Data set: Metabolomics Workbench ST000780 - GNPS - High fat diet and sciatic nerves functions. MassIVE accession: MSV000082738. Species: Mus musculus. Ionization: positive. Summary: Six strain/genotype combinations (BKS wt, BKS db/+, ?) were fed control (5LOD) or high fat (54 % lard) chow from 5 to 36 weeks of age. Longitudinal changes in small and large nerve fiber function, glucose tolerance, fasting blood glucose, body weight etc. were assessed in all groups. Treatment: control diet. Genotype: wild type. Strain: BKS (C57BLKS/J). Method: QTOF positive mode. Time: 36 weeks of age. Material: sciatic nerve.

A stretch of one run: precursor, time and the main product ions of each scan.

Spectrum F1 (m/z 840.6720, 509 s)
# m/z	relative abundance (%)
184.074	10
217.016	2
264.268	8
265.271	7
266.277	2
641.637	3
642.643	9
646.547	3
655.564	3
655.613	4
656.617	3
657.625	11
658.645	4
659.653	6
660.658	65
678.673	61
699.621	3
780.612	8
781.614	31
822.703	100
837.683	3

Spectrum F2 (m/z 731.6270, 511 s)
# m/z	relative abundance (%)
59.064	12
184.074	98
295.322	7
307.300	7
308.297	5
339.290	90
340.293	100
341.305	11
342.315	5
392.292	55
393.292	43
463.311	11
589.548	9
590.557	60
713.595	10
714.555	17
729.264	13

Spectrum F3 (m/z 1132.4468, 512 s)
# m/z	relative abundance (%)
805.164	3
815.698	9
820.633	3
821.150	4
830.686	2
833.169	7
833.678	25
834.179	100
834.670	42
837.664	3
850.623	3
852.662	3
1072.688	4
1132.462	6

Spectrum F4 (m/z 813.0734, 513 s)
# m/z	relative abundance (%)
184.074	5
252.269	3
264.270	32
282.280	4
602.622	2
614.622	15
616.636	3
632.632	45
633.635	5
650.643	6
794.684	100
795.684	15

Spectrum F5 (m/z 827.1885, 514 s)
# m/z	relative abundance (%)
184.074	30
252.270	2
264.270	23
265.273	2
278.285	16
282.279	3
292.300	3
628.637	15
629.644	4
630.653	4
646.647	52
647.653	13
654.613	9
655.621	8
664.660	6
778.609	21
779.612	17
808.700	100
809.702	46
815.698	68
816.701	63
827.185	22

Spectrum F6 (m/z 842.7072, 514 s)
# m/z	relative abundance (%)
184.074	31
185.077	3
264.270	12
632.632	7
644.632	36
646.647	5
662.642	44
680.657	6
824.694	100

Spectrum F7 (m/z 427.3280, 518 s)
# m/z	relative abundance (%)
104.105	1
118.919	1
162.948	13
180.958	2
184.075	3
195.039	1
222.021	5
232.988	2
240.036	3
262.984	2
264.270	14
286.208	1
295.211	2
308.210	3
322.219	1
344.988	1
366.935	1
367.014	1
367.073	2
404.329	1
406.340	5
410.429	3
418.321	31
427.327	100

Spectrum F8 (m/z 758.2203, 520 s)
# m/z	relative abundance (%)
147.066	2
147.077	1
184.073	5
207.038	1
221.086	4
265.282	1
266.999	1
281.051	14
324.984	1
326.967	2
339.288	3
341.016	8
355.070	7
367.317	1
369.131	1
369.319	1
369.354	1
395.351	1
400.981	1
415.038	4
420.327	3
429.083	8
501.521	1
503.103	7
617.571	1
758.218	100

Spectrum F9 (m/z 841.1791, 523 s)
# m/z	relative abundance (%)
184.074	39
654.614	9
656.636	2
657.631	10
659.657	2
660.654	8
678.677	4
683.593	5
778.607	16
780.618	4
781.625	17
807.584	6
815.697	55
816.690	3
822.713	3
836.670	2
837.676	100
838.675	5
841.177	30

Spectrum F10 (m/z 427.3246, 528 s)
# m/z	relative abundance (%)
60.044	2
86.100	4
100.117	2
113.063	1
118.921	2
146.875	2
162.949	14
179.001	1
184.074	1
217.020	1
232.987	6
233.003	4
233.130	2
250.993	2
262.981	7
264.268	9
264.285	2
291.136	2
344.978	4
376.399	4
410.429	3
412.320	2
418.317	19
418.341	8
427.328	100

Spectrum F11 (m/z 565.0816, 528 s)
# m/z	relative abundance (%)
116.969	3
195.036	23
268.953	3
310.997	6
329.008	12
353.043	3
371.054	100
565.080	5

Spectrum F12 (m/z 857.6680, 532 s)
# m/z	relative abundance (%)
184.073	14
264.269	12
292.300	3
341.305	2
607.562	3
630.651	2
642.653	10
647.654	3
658.650	2
659.649	18
660.663	37
676.659	3
677.663	20
678.677	6
695.673	2
716.660	3
762.501	5
774.543	3
792.553	4
822.716	100
839.715	62
840.724	78
